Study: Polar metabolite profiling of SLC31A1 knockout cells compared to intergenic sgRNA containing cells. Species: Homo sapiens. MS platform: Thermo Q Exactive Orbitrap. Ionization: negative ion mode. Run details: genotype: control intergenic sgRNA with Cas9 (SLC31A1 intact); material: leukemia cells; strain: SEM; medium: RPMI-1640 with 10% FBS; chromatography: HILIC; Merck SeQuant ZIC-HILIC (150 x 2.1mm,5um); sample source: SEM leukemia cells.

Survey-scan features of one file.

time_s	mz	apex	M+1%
7	94.981	3.7e6	-
15	94.981	3.5e6	-
46	94.981	3.8e6	-
65	94.981	3.8e6	-
81	94.981	3.6e6	1
82	194.906	2.9e6	-
92	885.556	5.7e6	50
92	788.551	3.8e6	46
93	654.304	5.8e6	30
93	484.305	2.5e6	26
97	339.200	6.3e6	21
98	325.184	3.2e7	19
98	820.575	3.2e6	-
98	374.245	3.0e6	21
100	311.169	4.6e7	18
101	297.153	2.8e7	17
101	283.264	7.8e6	20
102	255.233	1.6e7	17
103	749.194	4.4e6	40
103	276.987	3.5e6	14
105	379.007	3.5e8	17
105	422.996	3.0e8	18
105	226.018	1.2e8	10
105	153.997	8.7e7	6
105	333.014	5.2e7	14
105	847.007	4.3e7	40
105	306.985	3.6e7	14
105	350.975	2.3e7	15
105	242.013	2.2e7	-
105	735.175	8.5e6	40
105	332.006	7.6e6	-
105	721.160	7.3e6	32
105	349.009	6.0e6	20
105	454.968	4.7e6	18
105	265.029	4.0e6	12
105	180.013	2.7e6	13
105	260.992	2.6e6	16
106	152.989	5.2e6	-
106	169.992	3.1e6	9
107	347.034	4.3e6	17
108	364.986	5.0e6	-
108	275.979	2.6e6	-
114	547.962	2.3e7	24
116	157.123	4.4e6	10
117	94.980	4.2e6	-
119	192.049	6.7e6	11
119	333.092	3.8e6	18
129	129.092	2.5e6	7
130	197.009	1.1e7	8
132	138.020	2.9e6	-
133	153.023	5.1e6	5
135	147.020	4.0e6	-
136	115.076	2.7e6	5
137	157.983	4.1e6	-
137	106.041	2.9e6	-
138	161.036	4.1e6	10
138	136.994	2.5e6	-
140	155.986	1.2e7	7
145	122.007	3.7e6	-
147	136.994	4.5e6	-
148	122.007	4.0e6	-
153	120.999	1.6e7	6
153	94.981	4.3e6	-
157	138.020	7.2e6	-
160	136.994	5.9e6	-
165	94.981	4.6e6	-
166	170.001	9.9e6	9
166	223.985	6.3e6	-
166	448.965	5.9e6	-
166	224.978	3.3e6	-
166	220.019	3.2e6	-
167	447.974	1.3e7	-
167	138.020	8.1e6	-
172	178.992	2.0e8	8
172	147.020	1.0e7	-
172	94.980	3.8e6	-
173	148.994	1.2e8	8
173	222.982	7.2e7	-
173	446.971	7.2e7	-
173	193.008	4.5e7	9
173	164.989	3.2e7	-
173	169.992	2.6e7	-
173	150.002	9.5e6	-
173	138.020	7.6e6	-
173	136.994	6.9e6	7
173	122.007	5.0e6	8
173	209.009	3.0e6	10
173	468.953	2.4e6	22
174	120.999	1.8e7	-
174	161.989	6.6e6	10
176	136.994	5.9e6	-
178	227.020	4.4e6	11
180	136.994	5.4e6	-
190	154.015	3.1e6	8
191	138.020	6.4e6	-
200	257.030	4.7e6	13
204	458.909	4.5e7	18
207	124.991	7.9e6	-
207	460.904	7.5e6	20
212	169.992	2.4e7	-
